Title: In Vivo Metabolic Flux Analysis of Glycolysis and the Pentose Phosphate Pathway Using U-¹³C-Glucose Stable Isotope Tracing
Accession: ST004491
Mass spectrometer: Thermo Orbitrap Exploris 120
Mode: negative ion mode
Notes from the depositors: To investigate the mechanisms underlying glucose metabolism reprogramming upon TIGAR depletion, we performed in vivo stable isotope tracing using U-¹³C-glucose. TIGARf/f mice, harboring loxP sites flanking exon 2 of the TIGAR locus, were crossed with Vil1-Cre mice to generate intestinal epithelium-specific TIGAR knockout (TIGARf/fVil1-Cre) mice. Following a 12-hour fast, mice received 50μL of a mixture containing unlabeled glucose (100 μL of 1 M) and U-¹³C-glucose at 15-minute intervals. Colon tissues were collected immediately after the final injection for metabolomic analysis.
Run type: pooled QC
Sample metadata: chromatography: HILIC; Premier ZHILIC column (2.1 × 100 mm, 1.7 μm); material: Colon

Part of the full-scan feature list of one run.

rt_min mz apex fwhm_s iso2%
5.80 364.9228 2.6e5 2 -
5.80 519.0412 1.4e6 2 -
5.80 452.0477 9.0e5 2 -
5.80 405.9823 5.6e5 3 -
5.80 340.9370 4.3e5 2 -
5.80 617.0184 4.2e5 2 -
5.80 483.0310 4.2e5 2 -
5.80 828.0542 3.1e5 1 -
5.80 88.0404 3.0e5 6 -
5.80 338.9887 1.1e6 3 -
5.81 89.0244 1.4e6 1 -
5.81 298.0238 8.5e5 3 -
5.81 501.0416 7.2e5 2 -
5.81 470.0582 4.2e5 2 -
5.81 141.0169 4.1e5 7 -
5.81 391.0325 3.2e5 3 -
5.81 149.9867 3.0e5 2 -
5.81 194.9465 2.4e6 3 -
5.81 194.9004 7.6e5 1 -
5.81 226.0391 6.1e5 2 -
5.81 280.0133 4.9e5 2 -
5.81 208.0285 3.9e5 2 -
5.81 254.0341 3.6e5 2 -
5.82 197.8950 1.5e6 3 -
5.82 356.9993 1.4e6 2 -
5.82 409.0431 6.3e5 2 -
5.82 168.9908 4.0e5 2 -
5.82 296.8201 3.5e5 2 -
5.82 166.0179 3.0e5 2 -
5.82 519.0522 1.5e6 1 6
5.82 198.8933 4.7e5 2 -
5.82 216.9284 3.4e5 2 -
5.82 711.1057 2.7e5 2 -
5.82 268.9161 2.6e5 2 -
5.82 198.9179 2.6e5 3 -
5.83 112.0517 7.5e5 7 -
5.83 116.9830 4.0e5 1 -
5.83 392.8831 3.6e5 2 -
5.84 135.0299 2.5e6 2 -
5.84 111.0088 9.1e5 2 -
5.84 105.0193 4.2e5 2 -
5.84 335.9657 2.9e5 3 -
5.84 420.0215 2.8e5 2 -
5.84 194.9466 7.0e5 2 -
5.84 434.9274 2.6e5 4 -
5.84 322.0446 2.0e6 3 -
5.84 89.0244 1.4e6 8 -
5.84 116.9830 4.0e5 5 -
5.84 759.0228 3.8e5 3 -
5.84 179.0561 3.0e5 1 -
5.84 900.0419 3.0e5 2 -
5.85 237.9887 1.5e6 3 -
5.85 219.9781 1.0e6 3 -
5.85 802.0650 5.1e5 2 -
5.85 661.0460 4.0e5 3 -
5.85 391.0552 3.1e5 2 -
5.85 618.0037 3.0e5 3 -
5.85 520.0269 2.9e5 2 -
5.85 256.9505 2.9e5 5 -
5.85 845.1071 2.8e5 2 -
5.85 165.0405 2.8e5 11 -
5.85 281.0309 1.4e6 2 -
5.85 303.0129 5.1e5 3 -
5.85 154.9656 4.1e5 4 -
5.85 435.9252 3.8e5 4 -
5.85 379.0077 3.0e5 2 -
5.85 133.0109 2.8e5 2 -
5.85 943.0839 2.6e5 2 -
5.85 477.9697 2.5e5 2 -
5.86 134.0472 4.0e5 2 -
5.86 478.9673 3.5e5 3 -
5.86 217.9891 2.7e5 3 -
5.86 259.9706 3.5e5 5 -
5.87 179.0561 3.6e5 8 -
5.87 111.0088 1.0e6 3 -
5.88 586.0593 1.5e6 4 7
5.88 112.0517 7.3e5 6 -
5.88 214.9289 2.9e5 1 -
5.88 170.9391 2.6e5 5 -
5.88 261.0381 9.2e5 2 -
5.88 444.0912 3.8e5 2 -
5.89 621.0376 6.8e5 2 10
5.89 75.0088 5.0e5 5 -
5.89 199.0012 3.5e5 1 -
5.90 138.9707 1.4e6 2 -
5.90 358.9477 1.4e6 3 3
5.90 356.9993 4.4e5 2 -
5.90 519.0522 3.9e5 2 -
5.90 94.9808 5.0e5 2 -
5.90 583.1991 2.5e5 4 -
5.91 549.0629 4.8e5 2 -
5.91 194.9004 3.0e5 2 -
5.91 387.0098 2.7e5 2 -
5.91 111.0088 7.1e5 2 -
5.92 388.9583 2.5e6 2 3
5.92 124.0074 1.5e6 2 5
5.92 116.9286 1.0e6 6 -
5.92 579.0733 3.3e5 2 -
5.92 282.0290 5.0e5 2 -
5.92 306.9399 4.8e5 3 -
5.92 141.0169 4.0e5 9 -
5.93 178.8843 1.2e6 3 -
5.93 75.0088 7.2e5 2 -
5.93 134.0472 3.9e5 2 -
5.93 319.0436 1.2e6 3 3
5.93 197.8950 7.5e5 5 -
5.93 418.9687 5.8e5 2 -
5.93 265.1479 4.5e5 5 -
5.93 302.0647 3.9e5 2 -
5.93 323.0286 3.0e5 4 -
5.94 140.0118 9.6e5 1 -
5.94 522.9538 4.6e5 3 -
5.94 458.9145 3.1e5 3 -
5.94 502.9202 2.2e6 2 -
5.94 806.9972 8.3e5 2 7
5.94 424.9768 4.8e5 3 -
5.94 459.9122 4.2e5 3 -
5.94 194.9005 3.7e5 4 -
5.94 557.8893 3.0e5 4 -
5.94 207.0146 2.9e5 3 -
5.94 766.0529 1.2e6 2 8
5.94 519.9333 3.1e5 2 -
5.94 456.1043 2.9e5 2 -
5.95 191.9838 4.0e5 11 -
5.95 480.9722 3.2e5 2 -
5.95 168.9909 1.7e6 2 -
5.95 457.1006 1.2e6 2 -
5.95 178.8843 1.0e6 3 -
5.95 725.1088 9.9e5 2 6
5.95 140.0119 5.6e5 3 -
5.95 216.8538 5.4e5 6 -
5.95 173.0091 4.7e5 2 -
5.95 435.1191 3.9e5 3 -
5.95 384.0327 3.2e5 3 -
5.95 363.0476 2.9e5 3 -
5.96 268.9160 1.5e6 2 -
5.96 461.9760 5.7e5 2 -
5.96 274.8722 5.1e5 4 -
5.96 194.9058 1.3e6 6 -
5.96 482.0096 3.4e5 3 -
5.97 189.0517 6.7e5 2 -
5.97 134.8947 2.7e5 7 -
5.97 565.0478 4.4e5 2 -
5.98 213.9083 3.3e5 8 -
5.99 141.0169 4.2e5 2 -
6.00 234.9758 2.1e6 18 -
6.00 387.1174 8.5e5 4 -
6.00 140.0118 4.5e5 2 -
6.00 132.0303 6.8e5 2 -
6.00 134.0472 4.0e5 7 -
6.01 112.0518 5.9e5 2 -
6.01 88.0404 3.1e5 15 -
6.02 141.0169 5.2e5 4 -
6.02 179.0561 4.3e5 2 -
6.02 87.0087 4.1e5 8 -
6.03 646.1680 6.0e5 4 5
6.03 829.2339 3.8e5 4 -
6.03 608.2120 9.0e5 4 6
6.03 280.0357 7.1e5 5 -
6.03 71.0139 2.2e6 3 -
6.03 134.0176 1.7e6 5 -
6.03 89.0244 1.3e6 5 -
6.03 536.0688 4.7e5 2 -
6.03 195.0510 4.7e5 4 -
6.04 236.9713 8.6e5 21 -
6.04 791.2781 4.7e5 4 9
6.04 96.9601 4.0e5 2 -
6.04 140.0119 3.9e5 2 -
6.04 191.9838 3.2e5 1 -
6.04 178.0721 3.0e5 4 -
6.05 71.0138 2.0e6 2 -
6.05 147.0299 4.3e5 3 -
6.05 116.9286 1.3e6 8 -
6.06 133.0160 5.7e5 1 -
6.07 87.0087 4.8e5 3 -
6.07 165.0405 3.7e5 5 -
6.07 111.0088 1.5e6 1 -
6.07 135.0299 4.6e5 5 -
6.08 98.9643 5.3e5 1 -
6.08 280.0262 4.5e5 3 -
6.08 97.9594 4.0e5 1 -
6.08 357.9934 2.5e5 3 -
6.08 561.0589 2.8e5 2 -
6.09 259.8394 1.8e6 1 -
6.09 377.9935 1.6e6 2 7
6.09 179.8826 6.8e5 2 -
6.09 97.9595 5.9e5 1 -
6.09 540.0557 5.6e5 2 -
6.09 176.9169 3.9e5 2 -
6.09 195.9269 3.2e5 2 -
6.09 216.9094 3.8e5 2 -
6.09 134.8947 3.4e5 3 -
6.09 213.8988 2.8e5 2 -
6.09 260.8395 2.6e5 1 -
6.10 196.8853 1.2e6 2 -
6.10 174.9374 1.0e6 3 -
6.10 199.0013 2.9e5 4 -
6.11 116.9286 1.3e6 2 -
6.11 89.0244 7.8e5 2 -
6.11 358.9477 7.2e5 2 -
6.11 184.9856 4.6e5 1 -
6.11 158.9391 3.0e5 5 -
6.12 332.0307 3.8e5 2 -
6.12 771.1413 3.4e5 2 -
6.12 329.0280 2.8e5 3 -
6.12 745.9722 7.4e5 4 -
6.12 243.0180 7.4e5 3 -
6.12 744.9742 3.0e5 2 -
6.13 281.4477 4.7e5 6 -
6.13 284.9109 4.5e5 2 -
6.13 483.9364 3.6e5 5 -
6.14 689.0545 1.1e6 5 -
6.14 130.9986 9.2e5 5 -
6.14 322.9939 7.6e5 2 -
6.14 146.0459 5.9e5 2 -
6.14 282.9531 4.5e5 2 -
6.14 623.9248 4.2e5 7 -
6.14 129.0194 2.5e6 4 -
6.14 263.4753 2.0e6 4 -
6.14 85.0295 1.7e6 2 -
6.14 603.9564 1.2e6 5 -
6.14 89.0244 9.0e5 9 -
6.14 527.9703 8.2e5 8 -
6.14 134.0176 7.4e5 3 -
6.14 545.4314 6.1e5 2 -
6.14 553.4212 6.0e5 4 -
6.14 166.9751 5.8e5 2 -
6.14 244.9524 5.0e5 2 -
6.14 262.9630 4.1e5 2 -
6.14 264.4740 3.3e5 2 -
6.14 154.9986 2.7e5 4 -
6.14 195.0508 2.6e5 1 -
6.15 587.9790 1.9e6 5 15
6.15 516.9730 1.9e6 4 -
6.15 280.4504 1.5e6 5 -
6.15 524.9617 1.3e6 4 -
6.15 1012.9835 1.2e6 4 13
6.15 481.9419 1.1e6 4 -
6.15 196.8948 1.0e6 4 -
6.15 816.9049 7.8e5 5 -
6.15 281.4515 5.1e5 4 -
6.15 426.8537 4.7e5 3 -
6.15 158.9256 4.3e5 3 -
6.15 410.9139 4.1e5 4 -
6.15 525.4637 4.0e5 3 -
6.15 126.4981 3.7e5 4 -
6.15 101.0244 3.5e5 2 -
6.15 408.0116 3.2e5 4 -
6.15 544.9332 3.0e5 3 -
6.15 226.9418 2.5e5 2 -
6.15 202.0788 2.2e6 4 -
6.15 565.9553 1.8e6 3 -
6.15 533.9482 1.7e6 4 -
6.15 427.8515 1.5e6 5 -
6.15 165.0405 1.2e6 5 -
6.15 392.9033 8.6e5 4 -
6.15 621.9293 8.5e5 8 -
6.15 815.9051 7.6e5 6 -
6.15 147.0299 7.4e5 4 -
6.15 201.0710 6.9e5 4 18
6.15 799.4308 5.0e5 4 -
6.15 231.1350 4.8e5 3 -
6.15 178.8843 3.2e5 3 -
6.15 158.9234 2.6e5 3 -
6.16 112.0121 2.0e6 1 -
6.16 116.9286 1.1e6 5 -
6.16 265.1479 9.5e5 4 -
6.16 158.9391 7.6e5 3 -
6.16 135.0299 4.2e5 4 -
6.16 500.9501 4.0e5 5 -
6.16 807.4194 3.6e5 4 -
6.16 271.4641 3.3e5 3 -
6.16 547.9449 2.8e5 2 -
6.16 482.9396 2.2e6 5 -
6.16 816.4044 1.5e6 5 -
6.16 203.0866 1.1e6 4 -
6.16 622.9271 1.1e6 6 -
6.16 112.0517 6.2e5 5 -
6.16 523.9904 5.4e5 3 -
6.16 543.9448 4.6e5 8 -
6.16 605.9136 2.8e5 4 -
6.17 562.4072 7.4e5 8 -
6.17 201.0255 5.0e5 6 -
6.17 844.8631 3.3e5 6 -
6.17 642.8725 2.8e5 3 -
6.17 564.9098 5.4e5 5 -
6.17 209.0303 3.3e5 4 -
6.17 191.9838 7.4e5 5 -
6.17 798.9302 6.5e5 5 -
6.17 527.9578 4.2e5 5 -
6.17 254.9817 3.4e5 2 -
6.18 806.9190 6.2e5 4 -
6.18 563.4061 6.1e5 7 -
6.18 827.3930 2.7e5 7 -
6.18 96.9601 1.6e6 3 -
6.20 519.0522 2.2e6 2 6
6.20 358.9477 2.0e6 2 4
6.20 356.9898 1.6e6 2 5
6.20 178.8843 3.2e5 6 -
6.20 835.3794 2.6e5 5 -
6.21 191.9838 5.3e5 8 -
6.21 822.9357 3.4e5 2 -
6.21 400.0489 3.3e5 4 -
6.22 173.0092 1.8e6 3 -
6.22 241.0595 1.2e6 5 -
6.22 445.0154 3.7e5 3 -
6.22 480.0930 3.0e5 3 -
6.23 275.0885 1.5e6 3 -
6.23 196.8949 1.3e6 8 -
6.24 96.9696 1.7e6 11 -
6.24 284.9109 1.3e6 4 -
6.24 87.0087 1.1e6 4 -
6.24 621.0376 9.4e5 3 9
6.24 660.8831 6.1e5 8 -
6.24 226.9419 4.1e5 4 -
6.24 370.9785 3.2e5 3 -
6.24 584.8879 3.2e5 7 -
6.26 336.0161 9.6e5 2 5
6.26 402.0807 3.2e5 3 -
6.26 317.0991 1.4e6 3 -
6.26 417.0243 3.5e5 2 -
6.26 141.0169 3.3e5 2 -
6.26 78.9590 1.9e6 1 -
6.27 254.9912 4.2e5 2 -
6.27 168.0302 4.1e5 1 -
6.28 115.0037 1.9e6 7 -
6.28 388.9930 1.6e6 2 4
6.28 184.9548 3.1e5 5 -
6.28 475.0608 2.9e5 3 -
6.29 289.0678 2.3e6 2 2
6.29 338.0665 6.4e5 3 6
6.29 132.0303 2.8e5 3 -
6.29 134.0472 6.9e5 3 -
6.30 386.0334 4.2e5 3 -
6.31 116.9286 2.4e6 5 -
6.31 229.0466 3.7e5 4 -
6.31 129.0194 7.1e5 2 -
6.31 96.9601 3.8e5 2 -
6.32 141.0170 3.5e5 6 -
6.33 117.9287 3.8e5 6 -
6.34 134.8947 4.6e5 13 -
6.34 234.9758 1.7e6 7 -
6.35 261.0728 8.0e5 3 -
6.35 202.9496 2.8e5 13 -
6.35 134.0472 5.0e5 2 -
6.36 388.0651 8.8e5 3 -
6.36 246.9395 2.7e5 14 41
6.36 87.0087 8.0e5 2 -
6.37 168.9894 6.1e5 11 -
6.38 192.0231 1.8e6 6 -
6.38 87.0087 1.0e6 1 -
6.39 620.0201 2.3e6 3 5
6.39 134.0472 4.5e5 4 -
6.39 294.9935 3.1e5 17 -
6.39 780.0243 2.6e5 3 -
6.39 764.0502 4.8e5 3 9
6.39 191.9838 4.1e5 5 -
6.39 859.0073 4.0e5 3 13
6.39 82.4526 3.5e5 3 -
6.39 451.0076 2.8e5 5 -
6.40 112.0517 4.5e5 2 -
6.41 89.0244 5.7e5 8 -
6.41 158.9391 2.6e5 5 -
6.42 115.0037 9.6e5 5 -
6.42 234.9758 1.9e6 15 -
6.42 195.9058 6.8e5 5 -
6.43 117.9287 3.7e5 7 -
6.43 236.9713 7.6e5 22 -
6.43 272.8832 3.4e5 4 -
6.44 111.0200 2.7e5 2 -
6.44 112.0517 3.9e5 2 -
6.45 216.8538 1.4e6 18 -
6.45 390.9603 2.8e5 3 -
6.46 374.9863 6.1e5 3 -
6.46 217.8539 3.4e5 17 -
6.46 173.0092 1.1e6 5 -
6.46 273.0381 4.6e5 3 -
6.46 112.0517 4.2e5 9 -
6.46 184.9547 3.5e5 5 -
6.47 707.0162 8.0e5 2 -
6.47 640.1400 5.5e5 3 -
6.47 96.9601 4.3e5 4 -
6.47 450.9721 3.6e5 2 -
6.47 284.9109 3.5e5 3 -
6.47 538.9974 2.9e5 2 -
6.47 269.4357 1.0e6 5 -
6.47 96.9696 7.2e5 4 -
6.47 446.4416 6.6e5 2 -
6.47 268.9368 4.4e5 4 -
6.47 893.8908 4.3e5 2 -
6.47 184.9857 4.2e5 7 -
6.47 504.9433 4.0e5 4 -
6.47 458.9147 3.2e5 4 -
6.48 402.9949 2.2e6 4 4
6.48 598.9021 1.1e6 4 -
6.48 599.8998 9.7e5 4 8
6.48 511.4201 7.4e5 3 -
6.48 427.8515 5.8e5 4 -
6.48 191.9838 4.5e5 12 -
6.48 510.9210 3.7e5 3 -
